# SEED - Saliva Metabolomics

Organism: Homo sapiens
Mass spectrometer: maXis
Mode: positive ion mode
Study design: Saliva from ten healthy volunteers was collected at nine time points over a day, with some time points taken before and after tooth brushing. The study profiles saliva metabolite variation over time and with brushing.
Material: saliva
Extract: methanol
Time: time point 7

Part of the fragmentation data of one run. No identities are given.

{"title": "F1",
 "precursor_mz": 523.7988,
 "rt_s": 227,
 "peaks": [[517.2863, 11], [439.2445, 23], [438.2454, 44], [420.2340, 18], [389.2274, 18], [342.1906, 11], [341.1888, 16], [323.1779, 17], [292.1721, 10], [248.1350, 9], [227.1104, 12], [226.1250, 37], [195.1185, 40], [171.1174, 18], [167.1220, 16], [143.1210, 44], [136.0795, 39], [133.0644, 10], [126.0580, 23], [120.0839, 100], [116.0741, 40], [70.0680, 15]]}

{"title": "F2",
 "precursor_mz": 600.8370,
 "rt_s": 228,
 "peaks": [[569.3196, 51], [535.2974, 27], [473.2687, 24], [472.2650, 55], [444.2701, 33], [438.2436, 59], [420.2340, 37], [382.7208, 25], [382.2209, 26], [333.6914, 52], [325.1920, 22], [323.1794, 40], [297.1981, 73], [285.1659, 28], [226.1245, 57], [212.1084, 40], [195.1178, 32], [155.0854, 42], [136.0789, 100], [120.0842, 24], [116.0732, 46], [70.0678, 43]]}

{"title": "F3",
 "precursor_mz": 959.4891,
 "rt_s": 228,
 "peaks": [[955.9027, 5], [906.9119, 11], [906.4133, 4], [858.9277, 6], [858.6796, 5], [858.4202, 6], [795.3475, 4], [695.3016, 5], [694.2997, 9], [532.2365, 4], [531.2312, 18], [420.1989, 11], [404.1747, 5], [403.1719, 13], [385.2552, 4], [287.1862, 11], [286.1828, 100], [257.1290, 4], [211.1494, 20], [189.1288, 11], [183.1545, 23], [86.0990, 6]]}

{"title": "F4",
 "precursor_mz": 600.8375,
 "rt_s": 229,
 "peaks": [[569.3190, 48], [535.3003, 27], [472.2657, 63], [444.2698, 36], [439.2529, 21], [438.2453, 42], [420.2349, 29], [382.2184, 22], [359.1812, 24], [333.6941, 44], [323.1772, 26], [297.1987, 55], [285.1659, 36], [227.1120, 20], [226.1237, 54], [212.1090, 47], [195.1172, 35], [155.0852, 43], [136.0788, 100], [116.0740, 44], [110.0730, 29], [70.0677, 38]]}

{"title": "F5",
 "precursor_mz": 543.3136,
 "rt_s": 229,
 "peaks": [[494.2480, 12], [471.7395, 15], [407.2077, 8], [384.2427, 8], [372.6817, 6], [367.2145, 7], [356.2498, 6], [254.1332, 9], [230.1627, 15], [229.1597, 100], [228.1385, 12], [216.1445, 6], [215.1443, 45], [200.1434, 34], [187.1487, 61], [183.1184, 6], [155.1225, 7], [136.0780, 9], [120.0845, 14], [110.0735, 8], [88.0404, 6], [86.0983, 16]]}

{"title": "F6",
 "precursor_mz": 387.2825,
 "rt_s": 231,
 "peaks": [[296.0810, 1], [223.1479, 2], [207.0640, 1], [206.1396, 10], [205.1362, 100], [196.1365, 2], [179.1279, 2], [179.0392, 2], [178.1246, 27], [178.0366, 16], [150.0406, 4], [110.0733, 2]]}

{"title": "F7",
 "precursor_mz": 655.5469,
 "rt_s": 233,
 "peaks": [[574.7947, 8], [514.7605, 7], [466.7291, 9], [466.2285, 6], [279.1070, 12], [278.1554, 7], [275.1320, 12], [259.1133, 10], [258.1069, 12], [251.1073, 9], [250.1273, 8], [248.0937, 10], [247.1350, 7], [244.0978, 7], [231.0674, 10], [217.1409, 6], [137.0823, 12], [136.0791, 100], [133.0635, 24], [119.0519, 9], [110.0743, 22], [70.0673, 6]]}

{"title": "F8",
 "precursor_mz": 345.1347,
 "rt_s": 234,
 "peaks": [[231.1300, 12], [225.1042, 12], [220.1016, 14], [207.0902, 6], [195.0626, 16], [192.1076, 14], [191.0971, 7], [179.0401, 10], [178.0369, 100], [176.1244, 10], [165.0594, 7], [157.1138, 8], [150.0411, 31], [149.0629, 6], [136.0782, 6], [121.0677, 12], [120.0839, 22], [112.0923, 6], [110.0745, 70], [91.0571, 6], [84.0831, 9], [83.0632, 11]]}

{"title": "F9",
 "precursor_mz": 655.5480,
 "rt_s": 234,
 "peaks": [[588.2906, 6], [466.7284, 4], [466.2283, 9], [411.1571, 5], [336.1273, 5], [279.1029, 7], [275.1309, 14], [258.1028, 8], [251.1127, 6], [250.1216, 5], [249.1661, 7], [248.0944, 7], [231.0664, 10], [217.1377, 5], [213.0558, 5], [137.0828, 13], [136.0788, 100], [133.0641, 11], [119.0527, 6], [110.0734, 19], [91.0577, 7], [87.0587, 5]]}

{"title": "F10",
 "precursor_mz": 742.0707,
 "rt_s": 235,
 "peaks": [[715.3926, 19], [714.8986, 38], [714.3945, 40], [700.3992, 15], [679.3729, 16], [678.8840, 13], [664.8740, 16], [573.8087, 14], [475.2444, 14], [474.2474, 53], [323.1766, 29], [302.1562, 38], [245.1342, 18], [230.1192, 73], [226.1236, 15], [218.1430, 13], [217.1386, 40], [212.1452, 14], [173.0970, 100], [155.0876, 28], [136.0784, 16], [70.0686, 20]]}

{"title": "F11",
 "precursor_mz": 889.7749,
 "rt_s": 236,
 "peaks": [[886.3881, 6], [858.4355, 6], [857.4329, 12], [632.3174, 8], [615.3064, 6], [614.3058, 14], [486.2444, 5], [390.1949, 6], [389.1912, 31], [356.1721, 5], [355.1693, 22], [278.1564, 7], [261.1305, 9], [245.1379, 12], [244.1347, 100], [233.1341, 12], [227.1089, 10], [226.1237, 16], [211.1495, 6], [183.1543, 6], [147.0806, 16], [136.0788, 10]]}

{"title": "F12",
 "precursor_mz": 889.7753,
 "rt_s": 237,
 "peaks": [[857.4359, 8], [728.3760, 6], [632.3164, 8], [615.3085, 6], [614.3096, 11], [503.2745, 6], [390.1935, 6], [389.1907, 30], [355.1690, 17], [354.1858, 7], [278.1565, 9], [261.1306, 10], [245.1377, 14], [244.1346, 100], [233.1350, 8], [227.1089, 11], [226.1239, 20], [211.1497, 6], [193.1019, 6], [147.0802, 22], [136.0790, 13], [70.0678, 7]]}
